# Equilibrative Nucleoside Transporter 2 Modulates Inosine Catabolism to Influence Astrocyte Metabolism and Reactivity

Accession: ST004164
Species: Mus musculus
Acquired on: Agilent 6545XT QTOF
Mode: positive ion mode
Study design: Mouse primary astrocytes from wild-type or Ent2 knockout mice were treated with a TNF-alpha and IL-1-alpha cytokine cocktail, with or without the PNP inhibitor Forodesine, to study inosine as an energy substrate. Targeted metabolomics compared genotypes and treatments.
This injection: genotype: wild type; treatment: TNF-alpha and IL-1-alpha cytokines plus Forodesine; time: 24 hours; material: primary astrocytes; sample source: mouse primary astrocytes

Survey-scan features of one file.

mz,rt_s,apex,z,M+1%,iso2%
142.122,7,3.1e2,-,-,-
70.066,8,2.8e2,-,-,-
82.914,9,3.1e2,-,-,-
180.102,9,2.4e2,-,-,-
449.358,10,3.4e2,-,-,-
79.054,11,3.7e2,-,-,-
184.180,11,3.5e2,-,-,-
125.025,13,4.7e2,-,-,-
81.913,13,3.4e2,-,-,-
126.022,14,3.0e2,-,-,-
157.975,14,3.2e2,-,-,-
140.002,15,4.0e2,-,-,-
393.286,15,3.6e2,-,-,-
251.982,15,3.2e2,-,-,-
82.065,15,3.4e2,-,-,-
483.414,15,2.6e2,-,-,-
96.081,15,2.6e2,-,-,-
95.060,16,3.3e2,-,-,-
123.092,17,4.2e2,-,-,-
183.102,17,3.6e2,-,-,-
115.076,17,3.5e2,-,-,-
184.920,18,2.7e2,-,-,-
103.124,18,2.4e2,-,-,-
112.076,18,4.2e2,-,-,-
94.065,18,3.1e2,-,-,-
153.091,18,2.8e2,-,-,-
184.180,19,3.1e2,-,-,-
447.344,19,3.2e2,-,-,-
99.044,21,4.4e2,-,-,-
125.026,22,4.0e2,-,-,-
180.101,23,2.9e2,-,-,-
356.856,23,2.8e2,-,-,-
265.003,23,2.4e2,-,-,-
101.060,24,3.3e2,-,-,-
95.060,24,2.6e2,-,-,-
251.982,25,3.0e2,-,-,-
483.414,25,2.7e2,-,-,-
79.054,26,3.5e2,-,-,-
127.075,27,3.3e2,-,-,-
425.362,28,4.1e2,-,-,-
98.961,28,2.5e2,-,-,-
266.865,29,4.2e2,-,-,-
306.857,29,2.6e2,-,-,-
153.091,30,3.2e2,-,-,-
180.979,30,3.1e2,-,-,-
183.103,30,3.1e2,-,-,-
123.092,31,3.7e2,-,-,-
393.286,31,3.5e2,-,-,-
81.913,31,3.3e2,-,-,-
169.086,32,3.4e2,-,-,-
127.074,32,3.4e2,-,-,-
356.856,32,3.0e2,-,-,-
447.344,32,3.3e2,-,-,-
123.055,32,3.1e2,-,-,-
78.956,32,3.0e2,-,-,-
109.064,33,3.9e2,-,-,-
142.035,33,3.5e2,-,-,-
184.180,34,3.5e2,-,-,-
109.101,35,3.6e2,-,-,-
101.008,35,2.8e2,-,-,-
101.060,36,3.5e2,-,-,-
211.135,36,2.7e2,-,-,-
123.055,37,2.9e2,-,-,-
125.025,37,3.6e2,-,-,-
247.003,37,3.5e2,-,-,-
195.138,38,3.6e2,-,-,-
169.133,38,3.5e2,-,-,-
95.060,38,2.9e2,-,-,-
115.076,40,3.1e2,-,-,-
82.065,41,3.7e2,-,-,-
112.076,41,3.3e2,-,-,-
96.081,42,3.6e2,-,-,-
94.065,42,3.2e2,-,-,-
183.102,42,3.1e2,-,-,-
157.975,43,3.4e2,-,-,-
78.956,43,2.5e2,-,-,-
251.982,43,3.0e2,-,-,-
217.104,43,2.7e2,-,-,-
169.133,44,2.7e2,-,-,-
97.065,46,7.0e2,-,-,-
247.004,46,2.7e2,-,-,-
196.169,47,4.1e2,-,-,-
101.008,47,3.3e2,-,-,-
140.002,47,3.3e2,-,-,-
180.979,48,3.2e2,-,-,-
675.259,48,1.2e3,-,-,-
659.286,48,1.2e3,-,-,-
752.403,48,6.8e2,-,-,-
143.019,48,4.0e2,-,-,-
859.383,49,9.5e2,-,-,-
169.086,49,3.2e2,-,-,-
207.032,49,8.5e2,-,-,-
485.111,49,8.1e2,-,-,-
628.193,49,5.6e2,-,-,-
124.076,49,5.5e2,-,-,-
307.165,50,1.3e3,-,-,-
167.055,50,1.2e3,-,-,-
469.312,50,1.1e3,-,-,-
445.119,50,1.0e3,1,37,30
281.050,50,1.0e3,-,-,-
485.289,50,1.0e3,-,-,-
437.193,50,9.6e2,-,-,-
480.156,50,9.2e2,1,51,-
193.061,50,9.0e2,-,-,-
352.320,50,8.9e2,-,-,-
228.195,50,8.5e2,-,-,-
149.045,50,7.8e2,-,-,-
389.111,50,7.2e2,-,-,-
107.086,50,8.0e2,-,-,-
518.298,50,7.8e2,-,-,-
292.202,50,7.3e2,-,-,-
562.324,50,7.1e2,-,-,-
392.253,50,6.6e2,-,-,-
113.060,51,7.0e2,-,-,-
142.122,51,5.8e2,-,-,-
502.373,51,3.6e2,-,-,-
281.137,51,1.3e3,-,-,-
485.964,51,1.3e3,-,-,-
719.929,51,1.2e3,-,-,-
957.888,51,9.9e2,-,-,-
604.944,51,9.9e2,-,-,-
838.908,51,8.7e2,-,-,-
840.906,51,8.5e2,-,-,-
1074.870,51,8.5e2,-,-,-
725.921,51,7.8e2,-,-,-
489.958,51,7.5e2,-,-,-
606.941,51,5.8e2,-,-,-
295.117,51,4.1e2,-,-,-
1191.852,51,3.8e2,-,-,-
955.890,52,8.6e2,-,-,-
959.885,52,5.9e2,-,-,-
836.912,52,3.2e2,-,-,-
953.891,52,3.0e2,-,-,-
387.192,52,9.8e2,-,-,-
1072.873,52,5.6e2,-,-,-
142.035,52,3.5e2,-,-,-
102.128,52,3.2e2,-,-,-
253.996,53,6.8e2,-,-,-
1076.868,53,6.4e2,-,-,-
1189.855,53,2.4e2,-,-,-
332.330,54,6.1e2,-,-,-
138.128,54,5.2e2,-,-,-
190.126,54,7.9e2,-,-,-
251.999,55,1.0e3,-,-,-
472.310,55,8.5e2,-,-,-
306.242,55,7.9e2,-,-,-
372.976,55,7.8e2,-,-,-
289.162,55,5.4e2,-,-,-
602.947,55,5.3e2,-,-,-
1078.864,55,3.3e2,-,-,-
432.279,56,1.1e3,-,-,-
388.254,56,1.1e3,-,-,-
476.305,56,5.5e2,-,-,-
172.132,56,3.1e2,-,-,-
124.025,57,1.0e3,-,-,-
124.076,57,5.1e2,-,-,-
349.182,57,4.8e2,-,-,-
143.019,57,4.5e2,-,-,-
305.157,57,1.3e3,-,-,-
82.998,57,9.5e2,-,-,-
327.200,57,8.4e2,-,-,-
101.008,57,3.9e2,-,-,-
344.227,58,9.2e2,-,-,-
138.910,58,3.7e2,-,-,-
118.122,58,2.9e2,-,-,-
434.311,58,5.0e2,-,-,-
216.127,58,3.0e2,-,-,-
194.117,59,1.1e3,-,-,-
141.110,59,9.0e2,-,-,-
129.102,59,8.5e2,-,-,-
300.201,59,6.4e2,-,-,-
254.001,59,4.9e2,-,-,-
141.138,59,2.8e2,-,-,-
104.107,59,7.8e2,-,-,-
146.165,61,4.6e2,-,-,-
129.139,61,6.4e2,-,-,-
109.076,61,4.1e2,-,-,-
203.223,62,8.7e2,-,-,-
215.223,62,1.4e3,-,-,-
473.264,63,9.1e2,-,-,-
261.035,63,4.1e2,-,-,-
105.954,63,4.2e2,-,-,-
116.071,64,3.7e2,-,-,-
142.122,64,2.5e2,-,-,-
222.113,64,4.0e2,-,-,-
299.099,64,3.1e2,-,-,-
79.054,65,2.7e2,-,-,-
432.279,67,5.5e2,-,-,-
315.994,67,4.4e2,-,-,-
158.165,67,3.1e2,-,-,-
316.986,68,4.9e2,-,-,-
257.971,68,1.1e3,-,-,-
139.088,68,5.8e2,-,-,-
115.056,68,3.4e2,-,-,-
90.935,68,2.8e2,-,-,-
286.997,69,1.1e3,-,-,-
202.179,69,6.8e2,-,-,-
402.071,69,5.7e2,-,-,-
100.112,69,4.6e2,-,-,-
143.083,69,4.4e2,-,-,-
386.083,69,4.4e2,-,-,-
434.312,69,4.2e2,-,-,-
100.076,69,3.0e2,-,-,-
82.052,70,3.2e2,-,-,-
251.982,70,3.1e2,-,-,-
261.036,71,3.9e2,-,-,-
719.928,71,2.7e2,-,-,-
427.377,72,6.9e2,-,-,-
213.104,72,3.4e2,-,-,-
95.086,72,1.1e3,-,-,-
101.060,72,7.7e2,-,-,-
127.112,72,3.4e2,-,-,-
107.086,73,6.8e2,-,-,-
492.917,73,5.1e2,-,-,-
193.123,73,4.1e2,-,-,-
57.070,73,3.2e2,-,-,-
167.108,73,1.3e3,-,-,-
111.080,73,1.0e3,-,-,-
726.881,73,8.0e2,-,-,-
373.937,73,7.7e2,-,-,-
228.195,73,5.0e2,-,-,-
490.920,73,4.2e2,-,-,-
604.944,73,3.7e2,-,-,-
389.911,73,3.4e2,-,-,-
489.959,73,2.8e2,-,-,-
375.935,74,8.2e2,-,-,-
181.123,74,6.0e2,-,-,-
208.170,74,5.4e2,-,-,-
109.065,74,5.3e2,-,-,-
55.989,74,5.3e2,-,-,-
203.977,74,4.3e2,-,-,-
240.195,74,4.3e2,-,-,-
724.884,74,3.6e2,-,-,-
251.125,74,3.6e2,-,-,-
731.837,74,3.5e2,-,-,-
142.090,74,3.4e2,-,-,-
265.136,74,3.4e2,-,-,-
237.147,74,3.3e2,-,-,-
149.116,74,3.2e2,-,-,-
491.358,74,3.1e2,-,-,-
206.190,74,2.9e2,-,-,-
57.034,74,2.7e2,-,-,-
59.049,74,1.1e3,-,-,-
182.153,74,1.1e3,-,-,-
169.086,74,7.1e2,-,-,-
317.174,74,6.9e2,-,-,-
99.044,74,6.6e2,-,-,-
728.878,74,6.3e2,-,-,-
165.146,74,5.5e2,-,-,-
101.040,74,5.2e2,-,-,-
224.201,74,4.9e2,-,-,-
100.952,74,4.6e2,-,-,-
391.909,74,4.0e2,-,-,-
190.159,74,3.3e2,-,-,-
206.154,74,3.1e2,-,-,-
747.808,74,2.9e2,-,-,-
83.050,75,1.2e3,-,-,-
139.076,75,1.2e3,-,-,-
139.972,75,9.9e2,-,-,-
178.122,75,8.4e2,-,-,-
115.076,75,8.0e2,-,-,-
84.003,75,6.9e2,-,-,-
248.052,75,6.7e2,-,-,-
55.054,75,5.9e2,-,-,-
90.091,75,5.7e2,-,-,-
161.107,75,5.2e2,-,-,-
157.944,75,5.1e2,-,-,-
213.145,75,5.1e2,-,-,-
210.150,75,4.3e2,-,-,-
684.201,75,3.9e2,-,-,-
211.134,75,3.8e2,-,-,-
166.061,75,3.6e2,-,-,-
159.059,75,3.5e2,-,-,-
758.219,75,3.0e2,-,-,-
118.122,75,2.6e2,-,-,-
102.091,75,1.2e3,-,-,-
153.091,75,7.2e2,-,-,-
374.945,75,5.8e2,-,-,-
111.044,75,5.1e2,-,-,-
204.139,75,4.3e2,-,-,-
369.990,75,4.0e2,-,-,-
165.091,75,4.0e2,-,-,-
172.112,75,4.0e2,-,-,-
255.195,75,3.9e2,-,-,-
212.164,75,3.6e2,-,-,-
220.206,75,3.5e2,-,-,-
210.185,75,3.2e2,-,-,-
234.222,75,2.9e2,-,-,-
105.070,75,2.9e2,-,-,-
486.972,75,2.6e2,-,-,-
288.289,76,1.3e3,-,-,-
124.086,76,1.2e3,-,-,-
235.019,76,1.2e3,-,-,-
196.132,76,1.1e3,-,-,-
118.013,76,9.2e2,-,-,-
346.125,76,8.0e2,-,-,-
135.104,76,7.5e2,-,-,-
226.158,76,7.3e2,-,-,-
140.107,76,6.6e2,-,-,-
180.138,76,6.3e2,-,-,-
198.112,76,5.6e2,-,-,-
144.082,76,5.4e2,-,-,-
166.122,76,4.9e2,-,-,-
155.108,76,4.6e2,-,-,-
172.097,76,4.0e2,-,-,-
248.236,76,3.0e2,-,-,-
212.143,76,1.2e3,-,-,-
128.107,76,1.1e3,-,-,-
216.123,76,8.3e2,-,-,-
113.060,76,7.0e2,-,-,-
214.144,76,7.0e2,-,-,-
226.143,76,6.6e2,-,-,-
191.154,76,6.1e2,-,-,-
126.091,76,6.0e2,-,-,-
168.138,76,5.9e2,-,-,-
198.127,76,5.9e2,-,-,-
180.102,76,5.9e2,-,-,-
147.092,76,5.4e2,-,-,-
176.875,76,5.4e2,-,-,-
238.181,76,4.8e2,-,-,-
184.133,76,4.3e2,-,-,-
251.185,76,3.7e2,-,-,-
149.096,76,3.2e2,-,-,-
252.158,76,3.2e2,-,-,-
101.071,77,1.2e3,-,-,-
110.060,77,1.2e3,-,-,-
96.044,77,9.4e2,-,-,-
109.101,77,9.2e2,-,-,-
114.092,77,8.5e2,-,-,-
249.135,77,7.3e2,-,-,-
141.091,77,6.8e2,-,-,-
93.070,77,6.6e2,-,-,-
109.076,77,6.1e2,-,-,-
306.242,77,5.8e2,-,-,-
168.102,77,5.8e2,-,-,-
205.134,77,5.8e2,-,-,-
242.284,77,5.2e2,-,-,-
186.112,77,5.1e2,-,-,-
182.118,77,4.8e2,-,-,-
131.071,77,4.1e2,-,-,-
236.165,77,4.0e2,-,-,-
144.102,77,3.2e2,-,-,-
242.136,77,3.2e2,-,-,-
208.133,77,3.0e2,-,-,-
256.175,77,1.4e3,-,-,-
281.160,77,1.3e3,-,-,-
281.005,77,1.2e3,-,-,-
114.058,77,1.2e3,-,-,-
95.060,77,1.1e3,-,-,-
87.045,77,1.0e3,-,-,-
283.950,77,1.0e3,-,-,-
295.155,77,7.6e2,-,-,-
171.988,77,7.4e2,-,-,-
197.075,77,7.4e2,-,-,-
94.065,77,7.3e2,-,-,-
169.133,77,7.2e2,-,-,-
112.076,77,7.0e2,-,-,-
78.034,77,6.7e2,-,-,-
168.123,77,6.5e2,-,-,-
250.989,77,5.7e2,-,-,-
265.132,77,4.7e2,-,-,-
127.086,77,4.6e2,-,-,-
98.006,77,4.2e2,-,-,-
171.149,78,1.3e3,-,-,-
197.968,78,1.3e3,-,-,-
82.029,78,1.2e3,-,-,-
289.012,78,9.3e2,-,-,-
340.259,78,8.8e2,-,-,-
168.065,78,8.5e2,-,-,-
393.209,78,8.0e2,-,-,-
98.060,78,7.1e2,-,-,-
370.008,78,6.6e2,-,-,-
226.928,78,6.2e2,-,-,-
310.221,78,6.2e2,-,-,-
229.940,78,6.1e2,-,-,-
299.985,78,6.0e2,-,-,-
483.025,78,5.9e2,-,-,-
237.135,78,5.6e2,-,-,-
329.127,78,4.9e2,-,-,-
166.086,78,4.7e2,-,-,-
153.101,78,4.4e2,-,-,-
113.107,78,3.1e2,-,-,-
145.032,78,8.3e2,-,-,-
75.027,78,6.6e2,-,-,-
113.071,78,5.5e2,-,-,-
182.190,79,7.1e2,-,-,-
226.102,79,5.3e2,-,-,-
193.122,79,3.0e2,-,-,-
110.071,79,1.3e3,-,-,-
285.098,79,5.9e2,-,-,-
290.931,79,5.4e2,-,-,-
146.925,79,2.7e2,-,-,-
251.126,80,5.4e2,-,-,-
157.085,80,4.7e2,-,-,-
184.144,80,4.2e2,-,-,-
227.127,80,2.9e2,-,-,-
109.064,80,6.0e2,-,-,-
171.102,80,4.2e2,-,-,-
105.954,80,3.6e2,-,-,-
165.102,81,3.5e2,-,-,-
